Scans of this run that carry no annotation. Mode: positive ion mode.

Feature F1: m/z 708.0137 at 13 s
# ++++ [over 70%]
122.9249 / 206.8868
# +++ [30 to 70%]
290.8468
# ++ [10 to 30%]
124.9235 / 208.8858 / 236.9054 / 274.8730 / 288.8779 / 292.8472 / 320.8646 / 336.8445
# + [up to 10%]
84.9115 / 165.9660 / 190.9122

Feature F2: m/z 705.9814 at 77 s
# ++++ [over 70%]
644.0103
# ++ [10 to 30%]
602.0276 / 645.0103 / 705.9822
# + [up to 10%]
622.0327

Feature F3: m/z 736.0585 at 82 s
# ++++ [over 70%]
644.0101
# ++ [10 to 30%]
131.0009 / 622.0246 / 645.0121
# + [up to 10%]
377.0185 / 623.0298 / 643.9548

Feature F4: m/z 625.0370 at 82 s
# ++++ [over 70%]
622.0290
# ++ [10 to 30%]
540.0062 / 623.0318
# + [up to 10%]
393.9716 / 455.9864 / 475.9939 / 477.9895 / 558.0170

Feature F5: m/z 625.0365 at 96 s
# ++++ [over 70%]
622.0291
# ++ [10 to 30%]
540.0065 / 623.0322
# + [up to 10%]
393.9711 / 455.9883 / 475.9935 / 477.9895 / 558.0170

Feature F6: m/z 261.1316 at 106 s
# ++++ [over 70%]
261.1317
# ++ [10 to 30%]
131.0017
# + [up to 10%]
149.0114 / 168.9754 / 236.9507

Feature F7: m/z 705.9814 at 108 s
# ++++ [over 70%]
644.0080
# ++ [10 to 30%]
645.0130 / 705.9811
# + [up to 10%]
582.0146 / 602.0309 / 622.0249 / 685.9629

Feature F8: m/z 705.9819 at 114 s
# ++++ [over 70%]
644.0078
# ++ [10 to 30%]
602.0246 / 645.0124 / 705.9852
# + [up to 10%]
622.0142 / 685.9874

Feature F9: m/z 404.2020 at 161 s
# ++++ [over 70%]
404.2022
# + [up to 10%]
99.0433 / 133.0860 / 137.0612 / 147.0417 / 233.0672 / 238.0395 / 260.1074 / 349.1795 / 375.2005 / 391.1933 / 401.1908 / 401.6955 / 402.1935

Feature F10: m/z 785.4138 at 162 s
# ++++ [over 70%]
785.4138

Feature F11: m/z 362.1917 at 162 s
# ++++ [over 70%]
362.1899
# +++ [30 to 70%]
73.0291 / 89.0607 / 102.0661 / 133.0861 / 202.1091
# ++ [10 to 30%]
86.0967 / 87.0419 / 90.0631 / 161.0591 / 177.1116 / 198.1295 / 345.1064 / 360.1796

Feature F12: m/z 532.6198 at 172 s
# ++++ [over 70%]
532.6155
# ++ [10 to 30%]
89.0603 / 124.0770 / 133.0866 / 217.1009 / 377.1422 / 437.2361 / 481.2624 / 525.2878 / 530.6086 / 530.9465
# + [up to 10%]
301.1574 / 305.1578 / 359.1310

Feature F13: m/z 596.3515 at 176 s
# ++++ [over 70%]
344.1725
# +++ [30 to 70%]
343.1656 / 345.1780 / 470.2636
# ++ [10 to 30%]
468.2486 / 469.2556 / 471.2683 / 593.3321 / 594.3334
# + [up to 10%]
166.0865 / 285.1593 / 346.1822 / 596.3514

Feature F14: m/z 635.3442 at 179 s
# ++++ [over 70%]
387.1920
# +++ [30 to 70%]
466.2338
# ++ [10 to 30%]
388.1953 / 464.2190 / 465.2248 / 467.2387 / 510.2578 / 513.2826 / 589.3010 / 591.3182
# + [up to 10%]
299.1410 / 359.1608 / 511.2652 / 512.2742

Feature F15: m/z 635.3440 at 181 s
# ++++ [over 70%]
387.1911
# +++ [30 to 70%]
464.2169 / 466.2323
# ++ [10 to 30%]
359.1613 / 388.1938 / 465.2241 / 467.2419 / 510.2626 / 511.2686 / 513.2869 / 589.3034 / 591.3179
# + [up to 10%]
299.1405 / 512.2730

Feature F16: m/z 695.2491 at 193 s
# ++++ [over 70%]
151.0389
# ++ [10 to 30%]
137.0598 / 259.0953 / 309.1114 / 471.1459
# + [up to 10%]
152.0428 / 163.0394 / 193.0486 / 211.0612 / 307.1062 / 321.1102 / 361.1427 / 483.1799 / 499.1744

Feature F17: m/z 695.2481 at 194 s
# ++++ [over 70%]
151.0383
# ++ [10 to 30%]
137.0596 / 152.0428 / 259.0944
# + [up to 10%]
175.0737 / 193.0495 / 262.1069 / 277.0870 / 307.0977 / 309.1141 / 325.1037 / 339.1241 / 347.1347 / 693.3008

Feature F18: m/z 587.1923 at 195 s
# ++++ [over 70%]
151.0395
# +++ [30 to 70%]
231.0649 / 421.2354 / 464.2167 / 465.2257 / 466.2350
# ++ [10 to 30%]
137.0598 / 175.0383 / 297.1165 / 299.1389 / 348.2080 / 406.2107 / 417.1310 / 463.1430

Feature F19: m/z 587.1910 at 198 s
# ++++ [over 70%]
151.0391
# +++ [30 to 70%]
464.2195 / 465.2247 / 466.2333
# ++ [10 to 30%]
152.0420 / 189.0541 / 231.0656 / 299.1396 / 343.1663 / 348.2057 / 406.2127 / 421.2363 / 467.2349 / 558.0121

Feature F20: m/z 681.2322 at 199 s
# ++++ [over 70%]
151.0387
# +++ [30 to 70%]
137.0584
# ++ [10 to 30%]
137.0233 / 152.0421 / 192.1025 / 259.0959 / 297.1118 / 307.0929 / 326.1124 / 337.1115 / 343.1585 / 679.3564
# + [up to 10%]
325.1078 / 335.1294

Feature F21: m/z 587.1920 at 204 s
# ++++ [over 70%]
151.0390
# ++ [10 to 30%]
255.1005 / 283.0966 / 407.1500 / 584.1572
# + [up to 10%]
137.0594 / 152.0423 / 240.0756 / 256.1054 / 284.0996 / 464.2230 / 465.2280 / 466.2305 / 558.0189

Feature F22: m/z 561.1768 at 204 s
# ++++ [over 70%]
151.0393
# ++ [10 to 30%]
152.0443
# + [up to 10%]
137.0604 / 153.0558 / 229.0884 / 285.0771 / 333.1082 / 363.1230 / 391.1201 / 409.1347 / 434.1458 / 559.3245

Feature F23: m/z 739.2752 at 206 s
# ++++ [over 70%]
151.0385
# +++ [30 to 70%]
231.0658 / 739.2766
# ++ [10 to 30%]
137.0605 / 295.1025 / 391.1527 / 401.1376 / 419.1549 / 426.1802 / 447.1431 / 736.2571 / 737.2658
# + [up to 10%]
152.0401 / 259.0969

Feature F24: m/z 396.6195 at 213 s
# ++++ [over 70%]
151.0404
# +++ [30 to 70%]
125.0590 / 130.9989 / 145.0994 / 185.1309 / 272.1316 / 277.0642 / 394.3055
# ++ [10 to 30%]
137.0601 / 149.0144 / 379.3035

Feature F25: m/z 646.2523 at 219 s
# ++++ [over 70%]
297.1124
# ++ [10 to 30%]
137.0599 / 187.0756 / 201.0912 / 298.1158 / 321.1129 / 333.1124 / 335.1284
# + [up to 10%]
175.0755 / 265.0853 / 299.1267 / 303.1020 / 347.1273 / 521.1948

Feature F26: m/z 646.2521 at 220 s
# ++++ [over 70%]
297.1121
# ++ [10 to 30%]
137.0599 / 187.0755 / 201.0911 / 298.1156 / 321.1122 / 333.1132 / 335.1279
# + [up to 10%]
175.0750 / 265.0855 / 299.1276 / 317.1180 / 347.1269 / 521.1974

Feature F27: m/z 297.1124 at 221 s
# ++++ [over 70%]
265.0853 / 297.1102
# +++ [30 to 70%]
205.0632 / 222.0679 / 237.0909 / 239.0700 / 250.0620 / 282.0893
# ++ [10 to 30%]
194.0725 / 223.0724 / 233.0593 / 234.0672 / 254.0921 / 267.0652

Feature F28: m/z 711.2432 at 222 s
# ++++ [over 70%]
367.1518
# +++ [30 to 70%]
151.0391
# ++ [10 to 30%]
368.1554
# + [up to 10%]
137.0603 / 152.0415 / 297.1132 / 369.1586 / 385.1595

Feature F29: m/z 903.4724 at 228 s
# ++++ [over 70%]
903.4689
# + [up to 10%]
101.0722 / 136.0742 / 138.0521 / 151.0384 / 152.0378 / 463.1526 / 901.4518

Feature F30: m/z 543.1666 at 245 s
# ++++ [over 70%]
151.0393
# ++ [10 to 30%]
364.1302 / 391.1187 / 445.2206
# + [up to 10%]
137.0596 / 152.0424 / 299.1410 / 348.1032 / 363.1231 / 392.1216 / 411.2514 / 427.2132 / 433.2344 / 495.2050

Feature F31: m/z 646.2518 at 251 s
# ++++ [over 70%]
297.1125
# +++ [30 to 70%]
201.0910 / 333.1133 / 335.1285
# ++ [10 to 30%]
137.0596 / 175.0758 / 187.0756 / 298.1167 / 303.1025 / 317.1176 / 321.1093 / 323.1273 / 347.1313 / 521.1943

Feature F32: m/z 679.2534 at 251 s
# ++++ [over 70%]
351.1570
# +++ [30 to 70%]
137.0597 / 151.0391 / 159.0416 / 337.1439 / 364.1277
# ++ [10 to 30%]
297.1100 / 325.1070 / 338.1434 / 348.1472 / 352.1573 / 385.1318 / 525.1874 / 526.1979

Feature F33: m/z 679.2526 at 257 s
# ++++ [over 70%]
151.0394 / 364.1309
# +++ [30 to 70%]
137.0591 / 365.1349 / 527.2049
# ++ [10 to 30%]
153.0560 / 159.0433 / 163.0751 / 297.1129 / 325.1063 / 362.1170 / 524.1835 / 525.1914 / 526.1982

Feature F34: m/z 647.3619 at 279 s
# ++++ [over 70%]
647.3640
# ++ [10 to 30%]
644.0120
# + [up to 10%]
137.0624 / 485.3104 / 486.3035 / 508.5084 / 631.2734 / 645.4432

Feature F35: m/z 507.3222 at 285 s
# ++++ [over 70%]
383.2459 / 384.2533
# ++ [10 to 30%]
385.2553 / 507.3215
# + [up to 10%]
126.0903 / 308.2590 / 328.1932 / 382.2449 / 386.2597

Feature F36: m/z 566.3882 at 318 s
# ++++ [over 70%]
165.0914
# ++ [10 to 30%]
166.0942 / 427.3575
# + [up to 10%]
147.1211 / 177.0906 / 188.0696 / 191.1090 / 205.1219 / 358.2904 / 428.3615

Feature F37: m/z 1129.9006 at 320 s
# ++++ [over 70%]
359.2948
# ++ [10 to 30%]
341.2842 / 360.2983
# + [up to 10%]
149.1327 / 163.1482 / 169.1229 / 177.1644 / 195.1387 / 223.1690 / 249.1852 / 263.2018 / 323.2735 / 342.2879 / 361.3010

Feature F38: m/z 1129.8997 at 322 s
# ++++ [over 70%]
359.2939
# ++ [10 to 30%]
341.2837 / 360.2954
# + [up to 10%]
177.1618 / 195.1380 / 205.1925 / 209.1531 / 223.1702 / 243.2248 / 250.1916 / 263.2061 / 277.2167 / 323.2757 / 361.3022

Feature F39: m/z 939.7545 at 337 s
# ++++ [over 70%]
639.4872
# +++ [30 to 70%]
357.2328 / 640.4901
# ++ [10 to 30%]
339.2203 / 345.2383 / 375.2427
# + [up to 10%]
323.2568 / 340.2271 / 358.2352 / 376.2483 / 641.4929 / 642.4930

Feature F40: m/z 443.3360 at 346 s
# ++++ [over 70%]
165.0915 / 443.3342
# ++ [10 to 30%]
115.0370 / 166.0955
# + [up to 10%]
95.0861 / 123.0405 / 133.1028 / 177.1632 / 187.0350 / 203.1793 / 205.1240 / 229.1923 / 337.2079 / 355.2135

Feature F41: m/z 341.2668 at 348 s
# ++++ [over 70%]
341.2661
# + [up to 10%]
268.2968 / 269.3017 / 337.2059 / 338.2111 / 339.2064 / 339.3173

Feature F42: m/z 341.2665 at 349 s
# ++++ [over 70%]
341.2673
# + [up to 10%]
133.9315 / 268.2964 / 269.3032 / 280.2615

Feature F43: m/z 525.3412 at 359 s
# ++++ [over 70%]
525.3397
# + [up to 10%]
97.1020 / 142.0271 / 341.3040 / 522.5917 / 523.4756

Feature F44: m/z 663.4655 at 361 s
# ++++ [over 70%]
663.4662
# + [up to 10%]
175.1145 / 296.0520 / 522.5323 / 523.5217 / 622.0170

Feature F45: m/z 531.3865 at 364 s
# ++++ [over 70%]
531.3845
# + [up to 10%]
529.3461

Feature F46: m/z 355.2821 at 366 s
# ++++ [over 70%]
355.2827
# + [up to 10%]
81.0679 / 95.0857 / 97.0486 / 113.0793 / 115.9612 / 123.0794 / 148.0861 / 160.1004 / 173.1070 / 175.1489 / 285.1734 / 303.1953 / 338.3465

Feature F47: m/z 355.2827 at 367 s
# ++++ [over 70%]
355.2825
# + [up to 10%]
81.0714 / 91.0529 / 93.0708 / 95.0860 / 109.0660 / 109.0997 / 147.1163 / 148.0871 / 159.1181 / 175.1546 / 201.1643 / 230.1433

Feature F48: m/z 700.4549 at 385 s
# ++++ [over 70%]
220.0369
# +++ [30 to 70%]
268.0580 / 286.0679
# ++ [10 to 30%]
304.0800 / 397.3839
# + [up to 10%]
134.0589 / 137.1327 / 147.1159 / 221.0390 / 250.0463 / 255.2213 / 287.0807 / 398.3877 / 644.0067

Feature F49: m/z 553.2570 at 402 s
# ++++ [over 70%]
553.2565
# +++ [30 to 70%]
550.6267
# ++ [10 to 30%]
551.6339
# + [up to 10%]
81.0695 / 121.1002 / 142.0264 / 142.9390 / 257.2446 / 283.2632 / 298.3459 / 419.1851 / 483.3825 / 550.4204 / 551.3586

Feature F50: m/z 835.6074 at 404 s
# ++++ [over 70%]
835.6052
# + [up to 10%]
357.2836 / 386.3140 / 413.3071 / 418.3302 / 443.3099 / 444.3157

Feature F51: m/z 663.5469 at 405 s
# ++++ [over 70%]
522.5251
# +++ [30 to 70%]
523.5302
# ++ [10 to 30%]
523.4750 / 524.4866
# + [up to 10%]
123.1180 / 266.2570 / 311.3009 / 524.5267 / 660.4694

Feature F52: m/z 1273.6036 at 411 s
# ++++ [over 70%]
637.3050
# +++ [30 to 70%]
581.2429 / 638.3073
# ++ [10 to 30%]
582.2501 / 639.3116
# + [up to 10%]
525.1807 / 526.1769 / 583.2559 / 640.3156 / 659.2846

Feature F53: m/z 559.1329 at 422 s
# ++++ [over 70%]
559.1324
# + [up to 10%]
89.0612 / 120.9650 / 164.0090 / 223.0643 / 299.0602 / 301.2113 / 302.2163 / 355.0691 / 357.0667 / 497.2796 / 519.2666 / 557.4001

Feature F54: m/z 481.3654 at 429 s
# ++++ [over 70%]
481.3634
# + [up to 10%]
140.0678 / 176.9930 / 227.1036 / 251.0303 / 266.9151 / 308.2988 / 429.3688 / 467.3493 / 478.4486 / 479.3415 / 479.4386

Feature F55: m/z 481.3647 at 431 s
# ++++ [over 70%]
481.3653
# +++ [30 to 70%]
227.1053
# ++ [10 to 30%]
479.3475
# + [up to 10%]
203.0653 / 229.2124 / 266.9182 / 307.0107 / 308.2954 / 428.3596 / 478.4443 / 479.2683 / 479.4330

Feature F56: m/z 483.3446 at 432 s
# ++++ [over 70%]
483.3420
# +++ [30 to 70%]
319.2607
# ++ [10 to 30%]
481.3660
# + [up to 10%]
123.0407 / 186.0658 / 187.0397 / 187.0739 / 203.0683 / 204.0749 / 320.2636 / 454.3403 / 467.3535 / 480.3670 / 481.2639

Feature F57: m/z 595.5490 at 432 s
# ++++ [over 70%]
595.5498
# +++ [30 to 70%]
577.5360
# ++ [10 to 30%]
221.1544 / 340.2385 / 538.5222 / 578.5378 / 593.4125
# + [up to 10%]
109.1027 / 117.0377 / 140.0684 / 165.0902 / 181.1188 / 266.2854 / 313.2971

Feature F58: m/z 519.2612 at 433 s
# ++++ [over 70%]
519.2597
# ++ [10 to 30%]
517.2799
# + [up to 10%]
133.1014 / 277.2102 / 307.1113 / 308.1130 / 351.1881 / 419.2359 / 461.3550 / 470.4290 / 502.4397 / 516.4466 / 517.3791 / 517.4485

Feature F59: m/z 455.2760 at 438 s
# ++++ [over 70%]
155.0107
# ++ [10 to 30%]
98.9852 / 173.0205 / 453.4185
# + [up to 10%]
83.0874 / 95.0902 / 157.0159 / 163.0743 / 229.0473 / 357.2764

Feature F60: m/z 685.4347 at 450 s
# ++++ [over 70%]
685.4351
# ++ [10 to 30%]
668.5632
# + [up to 10%]
163.1482 / 184.0712 / 310.2305 / 355.2610 / 357.2752 / 683.4282 / 683.4988

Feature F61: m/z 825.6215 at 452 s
# ++++ [over 70%]
397.3100
# +++ [30 to 70%]
398.3144
# ++ [10 to 30%]
357.2804
# + [up to 10%]
241.1948 / 287.1973 / 339.2685 / 358.2832 / 395.2958 / 399.3172 / 415.3231 / 753.5831 / 754.5825

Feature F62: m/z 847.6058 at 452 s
# ++++ [over 70%]
847.6055
# + [up to 10%]
455.3176 / 456.3420 / 468.3528 / 679.5266 / 680.5234 / 845.5623

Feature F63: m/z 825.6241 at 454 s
# ++++ [over 70%]
397.3103
# +++ [30 to 70%]
398.3137
# ++ [10 to 30%]
357.2792
# + [up to 10%]
287.2021 / 289.2154 / 358.2832 / 379.2995 / 399.3163 / 415.3268 / 753.5787 / 771.5883 / 772.5979

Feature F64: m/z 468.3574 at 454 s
# ++++ [over 70%]
468.3564
# ++ [10 to 30%]
186.0660 / 305.2797
# + [up to 10%]
123.1166 / 155.0107 / 166.0959 / 187.0340 / 204.0761 / 231.2139 / 306.2851 / 465.3738 / 465.4245 / 466.4273

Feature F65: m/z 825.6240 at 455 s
# ++++ [over 70%]
397.3106
# ++ [10 to 30%]
357.2819 / 398.3154
# + [up to 10%]
358.2843 / 379.3000 / 399.3139 / 415.3205 / 416.3245 / 753.5821 / 754.5806 / 771.5957 / 772.5965

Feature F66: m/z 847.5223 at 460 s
# ++++ [over 70%]
811.5454
# +++ [30 to 70%]
812.5490
# ++ [10 to 30%]
813.5507 / 847.5201
# + [up to 10%]
357.2772 / 403.1752 / 421.1819 / 422.1861 / 435.1627 / 439.1960 / 453.1730 / 777.4547 / 795.4624 / 814.5510

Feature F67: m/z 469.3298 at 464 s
# ++++ [over 70%]
187.0361
# +++ [30 to 70%]
469.3292
# + [up to 10%]
135.1163 / 140.0660 / 188.0394 / 195.0995 / 205.0456 / 336.1479 / 466.4490 / 467.3891 / 467.4307

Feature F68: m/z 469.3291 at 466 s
# ++++ [over 70%]
187.0364
# +++ [30 to 70%]
469.3257
# + [up to 10%]
121.1004 / 184.1784 / 188.0402 / 451.3347 / 452.3228 / 466.4122 / 467.3705

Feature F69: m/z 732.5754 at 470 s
# ++++ [over 70%]
414.3000
# +++ [30 to 70%]
712.5929
# ++ [10 to 30%]
255.2124 / 339.2668 / 357.2816 / 415.3041 / 552.4974 / 688.4420 / 713.4870 / 713.5894 / 714.4884 / 730.5950
# + [up to 10%]
599.4308 / 729.5658

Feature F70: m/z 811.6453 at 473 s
# ++++ [over 70%]
383.3304
# +++ [30 to 70%]
357.2784 / 401.3416
# ++ [10 to 30%]
358.2809 / 384.3346 / 402.3470
# + [up to 10%]
175.1493 / 201.1618 / 215.1788 / 229.1957 / 255.2133 / 365.3222 / 385.3404 / 757.6132

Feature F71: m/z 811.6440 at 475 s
# ++++ [over 70%]
357.2788 / 401.3423
# ++ [10 to 30%]
339.2649 / 358.2817 / 383.3309 / 402.3466
# + [up to 10%]
163.1494 / 189.1625 / 201.1640 / 215.1795 / 243.2097 / 384.3341 / 757.6145 / 758.6191

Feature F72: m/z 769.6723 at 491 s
# ++++ [over 70%]
769.6746
# +++ [30 to 70%]
179.0017 / 194.9954
# ++ [10 to 30%]
164.9840 / 196.9745 / 197.0119 / 210.9950 / 213.0061 / 229.0001 / 357.2790 / 435.2720 / 599.4719
# + [up to 10%]
198.9906 / 600.4658

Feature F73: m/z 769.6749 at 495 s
# ++++ [over 70%]
769.6718
# ++ [10 to 30%]
179.0007 / 180.9795 / 194.9977 / 197.0137 / 210.9932 / 229.0010 / 281.1008 / 357.2791 / 599.4647
# + [up to 10%]
164.9840 / 198.0127 / 213.0079 / 435.2731

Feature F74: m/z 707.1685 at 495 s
# ++++ [over 70%]
707.1680
# + [up to 10%]
184.0736 / 223.0634 / 225.0586 / 281.0553 / 299.0613 / 301.0626 / 355.0693 / 356.0706 / 357.0699 / 358.0686 / 359.0289 / 361.0287 / 431.0866

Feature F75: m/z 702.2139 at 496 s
# ++++ [over 70%]
355.0707
# +++ [30 to 70%]
184.0737 / 223.0646 / 285.0105 / 299.0628 / 356.0700 / 359.0282 / 429.0878
# ++ [10 to 30%]
225.0443 / 281.0508 / 341.0175 / 357.0686 / 371.1001 / 416.3156

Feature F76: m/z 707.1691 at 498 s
# ++++ [over 70%]
707.1672
# +++ [30 to 70%]
184.0740
# + [up to 10%]
109.1004 / 142.9397 / 164.9195 / 287.0088 / 301.0592 / 341.0228 / 355.0717 / 357.0655 / 427.3182 / 551.5088 / 563.4981 / 705.5383

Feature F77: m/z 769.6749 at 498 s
# ++++ [over 70%]
769.6746
# +++ [30 to 70%]
179.0014
# ++ [10 to 30%]
194.9974 / 197.0111 / 210.9904 / 213.0070 / 214.9866 / 229.0017 / 267.0907 / 357.2771 / 727.4426 / 729.4410
# + [up to 10%]
164.9859 / 722.4557

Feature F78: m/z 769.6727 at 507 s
# ++++ [over 70%]
769.6733
# ++ [10 to 30%]
164.9858 / 179.0002 / 180.9801 / 194.9965 / 197.0116 / 198.9903 / 213.0047 / 229.0019 / 435.2777
# + [up to 10%]
196.9755 / 210.9885 / 267.0915 / 281.1074

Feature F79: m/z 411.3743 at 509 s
# ++++ [over 70%]
411.3737
# ++ [10 to 30%]
187.1220
# + [up to 10%]
137.1304 / 151.0768 / 173.1077 / 174.1141 / 177.0898 / 186.1132 / 188.1283 / 191.1095 / 201.1388 / 205.1227 / 382.3392 / 396.3521

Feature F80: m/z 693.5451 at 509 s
# ++++ [over 70%]
357.2795
# +++ [30 to 70%]
283.2421 / 301.2534
# ++ [10 to 30%]
215.1803 / 284.2455 / 302.2545 / 339.2667 / 358.2856 / 414.3038 / 552.5317
# + [up to 10%]
184.0730 / 201.1639 / 257.2275 / 416.3145

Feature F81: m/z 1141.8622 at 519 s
# ++++ [over 70%]
357.2791
# ++ [10 to 30%]
358.2825 / 713.5499
# + [up to 10%]
339.2688 / 359.2856 / 375.2887 / 714.5501 / 715.5583 / 731.5613 / 732.5626 / 749.5760 / 1123.8534 / 1141.8584

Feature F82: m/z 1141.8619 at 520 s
# ++++ [over 70%]
357.2792
# ++ [10 to 30%]
358.2828 / 713.5503
# + [up to 10%]
339.2687 / 340.2738 / 359.2861 / 375.2921 / 714.5528 / 731.5586 / 732.5619 / 749.5693 / 1105.8400 / 1141.8750

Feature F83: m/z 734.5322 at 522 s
# ++++ [over 70%]
734.5309
# +++ [30 to 70%]
323.2539 / 357.2828 / 732.5355
# ++ [10 to 30%]
164.9212 / 337.2500 / 358.2763 / 412.2824 / 436.2853 / 438.3013 / 716.5223 / 717.5231 / 731.5855 / 732.5998

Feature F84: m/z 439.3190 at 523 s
# ++++ [over 70%]
173.0214
# +++ [30 to 70%]
437.3872
# ++ [10 to 30%]
187.1191 / 439.3198
# + [up to 10%]
109.0998 / 174.0246 / 185.1058 / 436.3881 / 437.2323

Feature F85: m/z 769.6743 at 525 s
# ++++ [over 70%]
769.6739
# ++ [10 to 30%]
179.0013 / 194.9959 / 197.0130 / 229.0014
# + [up to 10%]
164.9871 / 180.0032 / 198.9931 / 210.9892 / 213.0057 / 281.1058 / 435.2791 / 541.4256 / 766.5775

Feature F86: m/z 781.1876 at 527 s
# ++++ [over 70%]
781.1854
# ++ [10 to 30%]
355.0721 / 356.0737 / 357.0674
# + [up to 10%]
223.0652 / 225.0426 / 285.0081 / 299.0617 / 301.0619 / 358.0715 / 361.0283 / 373.1005 / 429.0899 / 431.0867

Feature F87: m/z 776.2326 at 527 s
# ++++ [over 70%]
355.0708
# +++ [30 to 70%]
223.0643 / 299.0607 / 356.0728
# ++ [10 to 30%]
281.0518 / 282.0517 / 285.0097 / 341.0173 / 357.0721 / 359.0308 / 360.0278 / 371.1000 / 372.1026 / 429.0902

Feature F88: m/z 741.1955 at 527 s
# ++++ [over 70%]
262.2539
# +++ [30 to 70%]
167.0555 / 281.0502 / 299.0632 / 359.0277 / 415.0374
# ++ [10 to 30%]
147.0660 / 149.0446 / 221.0834 / 239.0953 / 282.0533 / 341.0180 / 355.0732 / 562.5157

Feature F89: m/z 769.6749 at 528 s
# ++++ [over 70%]
769.6724
# ++ [10 to 30%]
179.0014 / 194.9957 / 197.0127 / 213.0071 / 229.0017
# + [up to 10%]
164.9844 / 179.9989 / 180.9846 / 196.9765 / 198.9919 / 214.9861 / 541.4188 / 601.4885

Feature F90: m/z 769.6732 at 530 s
# ++++ [over 70%]
769.6732
# ++ [10 to 30%]
164.9855 / 179.0016 / 194.9948 / 213.0064 / 229.0023
# + [up to 10%]
180.0022 / 180.9812 / 197.0079 / 198.9915 / 210.9894 / 214.9861 / 267.0900 / 435.2760

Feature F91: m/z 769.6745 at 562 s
# ++++ [over 70%]
769.6740
# +++ [30 to 70%]
262.2528
# ++ [10 to 30%]
179.0006 / 194.9960 / 197.0108 / 213.0066 / 229.0016 / 572.5419
# + [up to 10%]
180.9814 / 210.9896 / 250.2553 / 435.2764 / 573.5396 / 590.5540
